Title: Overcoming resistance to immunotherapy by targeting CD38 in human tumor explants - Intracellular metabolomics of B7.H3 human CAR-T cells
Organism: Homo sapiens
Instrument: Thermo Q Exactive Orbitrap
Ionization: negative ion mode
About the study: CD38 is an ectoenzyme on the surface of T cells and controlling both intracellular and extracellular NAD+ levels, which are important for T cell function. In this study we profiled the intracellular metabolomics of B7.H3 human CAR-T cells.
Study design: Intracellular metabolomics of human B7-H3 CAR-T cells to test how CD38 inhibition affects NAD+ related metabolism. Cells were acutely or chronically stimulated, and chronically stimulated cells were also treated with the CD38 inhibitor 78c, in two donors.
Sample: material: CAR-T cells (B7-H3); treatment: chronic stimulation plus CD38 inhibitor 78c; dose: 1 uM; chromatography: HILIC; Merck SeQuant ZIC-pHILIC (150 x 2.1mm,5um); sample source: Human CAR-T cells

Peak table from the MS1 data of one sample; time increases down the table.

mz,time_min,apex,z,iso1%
196.025,8.90,5.1e5,-,-
348.074,8.90,4.8e5,-,-
347.042,8.90,4.3e5,-,-
336.109,8.90,3.9e5,-,-
214.035,8.90,3.4e5,-,-
371.046,8.90,3.0e5,-,-
396.045,8.90,1.8e5,-,-
308.066,8.92,1.4e6,-,-
357.067,8.92,1.2e6,-,-
443.047,8.92,9.7e5,-,-
352.056,8.92,8.8e5,-,-
179.019,8.92,8.6e5,-,-
319.047,8.92,6.1e5,-,-
397.109,8.92,5.9e5,-,-
226.048,8.92,4.4e5,-,-
263.021,8.92,4.3e5,-,-
165.060,8.92,3.3e5,-,-
293.068,8.92,2.9e5,-,-
280.957,8.92,2.9e5,-,-
371.062,8.92,2.2e5,-,-
195.051,8.92,2.1e5,-,-
199.804,8.94,1.3e6,-,-
197.022,8.94,1.2e6,-,-
132.868,8.94,1.1e6,-,-
345.067,8.94,9.3e5,-,-
134.865,8.94,6.9e5,-,-
329.072,8.94,5.7e5,-,-
327.057,8.94,4.1e5,-,-
165.018,8.94,3.7e5,-,-
165.054,8.94,2.7e5,-,-
101.060,8.94,1.7e5,-,-
143.071,8.94,1.7e5,-,-
402.116,8.94,1.7e5,-,-
339.090,8.96,1.3e6,-,-
136.891,8.96,4.4e5,-,-
136.863,8.96,4.0e5,-,-
338.094,8.96,3.8e5,-,-
339.241,8.96,3.4e5,-,-
100.004,8.96,1.8e5,-,-
224.995,8.98,1.2e6,-,-
411.028,8.98,5.6e5,-,-
115.040,8.98,4.2e5,-,-
190.040,8.98,3.5e5,-,-
74.962,8.98,3.4e5,-,-
157.123,8.98,3.2e5,-,-
192.988,8.98,3.1e5,-,-
270.017,8.98,3.1e5,-,-
143.107,8.98,3.1e5,-,-
244.980,8.98,2.9e5,-,-
599.057,8.98,2.2e5,-,-
128.983,8.98,2.1e5,-,-
257.819,8.98,1.8e5,-,-
373.044,8.99,9.7e5,1,17
541.098,8.99,7.4e5,-,-
361.055,8.99,5.1e5,-,-
137.035,8.99,4.9e5,-,-
369.044,8.99,4.4e5,-,-
219.175,8.99,3.1e5,-,-
457.043,8.99,2.6e5,-,-
235.093,8.99,1.9e5,-,-
334.058,9.01,7.4e5,-,-
84.770,9.01,5.0e5,-,-
265.036,9.01,3.3e5,-,-
513.107,9.01,3.0e5,-,-
93.034,9.01,2.3e5,-,-
183.077,9.01,1.9e5,-,-
549.085,9.01,1.8e5,-,-
355.033,9.01,1.8e5,-,-
451.020,9.01,1.7e5,-,-
168.054,9.01,1.6e5,-,-
442.051,9.03,5.2e5,-,-
306.051,9.03,4.6e5,-,-
165.098,9.03,3.9e5,-,-
417.050,9.03,3.6e5,-,-
133.040,9.03,2.4e5,-,-
497.094,9.03,2.3e5,-,-
411.094,9.03,2.2e5,-,-
444.050,9.03,2.2e5,-,-
520.027,9.03,2.0e5,-,-
109.040,9.03,1.9e5,-,-
467.084,9.03,1.8e5,-,-
165.024,9.03,1.7e5,-,-
225.007,9.03,1.6e5,-,-
383.063,9.05,6.4e5,-,-
325.058,9.05,4.6e5,-,-
409.079,9.05,3.4e5,-,-
479.084,9.05,2.8e5,-,-
202.996,9.05,2.2e5,-,-
299.051,9.05,1.8e5,-,-
166.054,9.07,9.4e5,-,-
381.084,9.07,9.2e5,-,-
521.024,9.07,3.7e5,-,-
380.088,9.07,3.3e5,-,-
449.077,9.07,3.2e5,-,-
351.093,9.07,3.1e5,-,-
323.042,9.07,3.1e5,-,-
419.063,9.07,2.7e5,-,-
171.041,9.07,2.3e5,-,-
449.121,9.07,1.8e5,-,-
365.002,9.09,1.1e6,1,12
